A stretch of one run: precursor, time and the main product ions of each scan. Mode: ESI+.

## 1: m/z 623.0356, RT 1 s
mass	Intensity
623.0316	100
540.0058	86
477.9896	26
558.0158	26
393.9739	13
475.9926	13
455.9892	12
541.0104	12
413.9786	11
415.9713	9
351.9586	5
331.9558	5
457.9816	5
289.9427	5

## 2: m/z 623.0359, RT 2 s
mass	Intensity
623.0306	100
540.0060	91
477.9884	35
558.0156	25
475.9948	17
455.9882	16
393.9697	12
415.9723	10
541.0099	10
331.9536	8
413.9769	8
351.9589	5
353.9536	5
373.9687	4

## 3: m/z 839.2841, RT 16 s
mass	Intensity
439.1211	100
440.1244	17
441.1217	10

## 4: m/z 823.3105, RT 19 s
mass	Intensity
423.1475	100
424.1500	18
420.1392	14
425.1533	4

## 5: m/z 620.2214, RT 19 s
mass	Intensity
420.1385	100
421.1429	12
143.0708	8
221.1004	6
411.1323	6
203.0918	6

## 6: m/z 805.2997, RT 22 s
mass	Intensity
805.2953	100
411.1349	15
143.0704	5
221.1023	3
203.0918	2
622.0251	2
412.1401	2
803.2772	1
802.2858	1
492.1637	1
402.1296	1
301.0900	1
144.0735	1
185.0781	1

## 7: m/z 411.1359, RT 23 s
mass	Intensity
301.0859	100
411.1339	84
337.0824	50
319.0697	48
220.0590	45
321.1027	40
292.0798	33
229.0640	26
283.0753	18
143.0698	17
240.0761	15
85.0289	14
211.0549	14
127.0403	12

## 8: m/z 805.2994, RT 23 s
mass	Intensity
805.2950	100
411.1342	22
143.0696	3
221.1028	3
412.1372	3
203.0930	3
301.0854	3
492.1579	2
802.2797	1
802.7917	1
622.0316	1
383.1544	1
492.6594	1

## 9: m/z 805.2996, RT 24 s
mass	Intensity
805.2947	100
411.1336	19
492.1595	4
203.0925	4
143.0710	4
221.1025	4
643.2410	2
802.7916	2
97.0279	2
412.1379	2
405.1368	1
301.0873	1
492.6611	1

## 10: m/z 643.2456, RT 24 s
mass	Intensity
643.2422	100
330.1071	10
411.1323	4
321.1008	4
423.1452	3
331.1093	2
301.0895	2
463.1823	2
583.2232	1
300.0990	1
249.0804	1
625.2297	1
240.0753	1
229.0642	1

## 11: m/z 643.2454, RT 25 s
mass	Intensity
643.2422	100
330.1081	13
321.1021	3
423.1499	2
583.2239	2
463.1768	2
240.0759	2
411.1331	2
331.1107	1
300.0959	1
625.2303	1
301.0846	1
363.1271	1
249.0802	1

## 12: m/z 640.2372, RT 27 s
mass	Intensity
330.1069	100
143.0702	33
640.2329	23
203.0914	20
221.1027	14
331.1113	9
321.1018	7
411.1337	5
97.0278	5
185.0804	4

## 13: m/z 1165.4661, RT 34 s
mass	Intensity
221.1022	100
383.1551	46
143.0702	37
203.0917	27
545.2052	12
325.1136	9
441.1962	8
222.1032	7
643.2490	7
185.0805	7
481.1916	6
384.1552	6
603.2487	6
97.0286	5

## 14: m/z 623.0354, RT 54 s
mass	Intensity
623.0305	100
540.0054	78
558.0142	26
477.9892	26
475.9951	16
455.9871	14
393.9709	14
541.0102	11
415.9719	10
413.9747	8
331.9531	7
85.0280	7
351.9616	5
289.9437	4

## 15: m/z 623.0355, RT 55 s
mass	Intensity
623.0321	100
540.0060	99
477.9890	38
558.0155	32
393.9711	20
475.9951	17
455.9881	17
415.9734	14
413.9779	11
541.0114	11
331.9559	10
351.9601	6
457.9859	5
289.9439	5

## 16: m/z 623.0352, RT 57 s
mass	Intensity
623.0306	100
540.0063	83
477.9882	31
558.0175	27
393.9724	17
475.9935	15
455.9872	13
413.9765	11
415.9730	10
541.0063	9
331.9535	8
351.9618	6
457.9786	5
289.9404	4

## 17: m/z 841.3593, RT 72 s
mass	Intensity
143.0699	100
203.0917	52
221.1030	29
97.0283	23
185.0805	15
204.0920	9
173.0811	9
145.0511	8
117.0534	6
144.0741	6
127.0397	5
85.0283	5
243.1183	4

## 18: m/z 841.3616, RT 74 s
mass	Intensity
143.0703	100
203.0915	47
221.1016	42
97.0274	22
185.0816	13
279.1434	12
204.0943	8
145.0500	8
222.1084	6
173.0780	5
155.0689	5
127.0394	5
441.1966	4
85.0277	4

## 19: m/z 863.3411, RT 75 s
mass	Intensity
863.3364	100
440.1574	4
440.6575	3
221.1043	3
860.3281	3
203.0951	2
701.2842	2

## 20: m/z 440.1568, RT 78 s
mass	Intensity
330.1080	100
440.1544	48
249.0829	27
240.0742	26
321.1028	24
350.1235	22
300.0946	16
337.0761	13
229.0700	12
189.0600	11
143.0685	11
331.1136	10
220.0595	10
85.0287	9

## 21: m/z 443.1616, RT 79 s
mass	Intensity
330.1079	100
440.1569	35
440.6576	34
350.1183	32
240.0763	24
441.1556	20
300.0969	19
321.0966	18
269.0959	13
249.0809	13
351.1265	12
319.0665	10
359.1322	9
218.0592	9

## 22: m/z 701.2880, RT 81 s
mass	Intensity
701.2819	100
143.0705	12
644.0131	9
243.0837	6
602.0211	6

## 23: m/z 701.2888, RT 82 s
mass	Intensity
701.2846	100
644.0136	11
97.0285	11
143.0702	8
565.4307	6
623.0367	6
243.0820	6
622.0415	5
203.0920	5

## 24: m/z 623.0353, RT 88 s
mass	Intensity
623.0318	100
540.0049	98
477.9887	32
558.0152	25
475.9936	17
455.9876	16
393.9721	13
541.0107	10
413.9795	10
331.9549	9
415.9697	8
457.9824	6
351.9609	5
289.9405	5

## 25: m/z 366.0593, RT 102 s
mass	Intensity
305.0345	100
185.0128	56
165.0553	47
272.0545	33
306.0394	17
262.0287	14
184.0053	13
123.0437	12
163.0391	11
193.0358	10
319.0437	10
151.0231	9
164.0426	9
197.0258	9

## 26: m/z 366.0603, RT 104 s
mass	Intensity
305.0352	100
165.0548	54
185.0132	47
272.0558	33
197.0263	19
155.0173	14
151.0229	13
306.0384	13
182.9994	10
347.0406	10
136.0505	10
319.0469	9
259.0408	9
123.0428	9

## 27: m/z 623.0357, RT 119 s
mass	Intensity
623.0308	100
540.0056	85
558.0153	29
477.9879	27
475.9937	15
393.9713	14
415.9724	13
455.9851	11
541.0095	9
331.9546	8
413.9766	8
478.9880	5
289.9414	4
457.9788	4

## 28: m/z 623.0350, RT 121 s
mass	Intensity
623.0309	100
540.0061	88
477.9894	39
558.0176	27
475.9929	17
455.9860	15
393.9702	15
415.9740	13
541.0049	13
413.9785	9
457.9824	6
289.9422	6
331.9545	5
269.9349	5

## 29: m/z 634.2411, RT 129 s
mass	Intensity
631.2285	100
631.7325	58
632.2302	25
440.1485	15
634.2399	13
350.1231	13
521.1729	9
632.7248	8
411.1364	7
541.1980	6
460.1700	6
622.7319	6
553.1718	6
441.6558	5

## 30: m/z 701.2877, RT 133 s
mass	Intensity
701.2828	100
644.0104	23
143.0679	9
365.0960	6
619.6627	6
695.7849	5
402.0898	5
406.1522	5

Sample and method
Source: Homo sapiens
Mass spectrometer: maXis
Preparation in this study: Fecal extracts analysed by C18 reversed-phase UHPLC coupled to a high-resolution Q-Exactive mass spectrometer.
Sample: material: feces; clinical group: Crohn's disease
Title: IBD Severity Part 2 Human Samples
MassIVE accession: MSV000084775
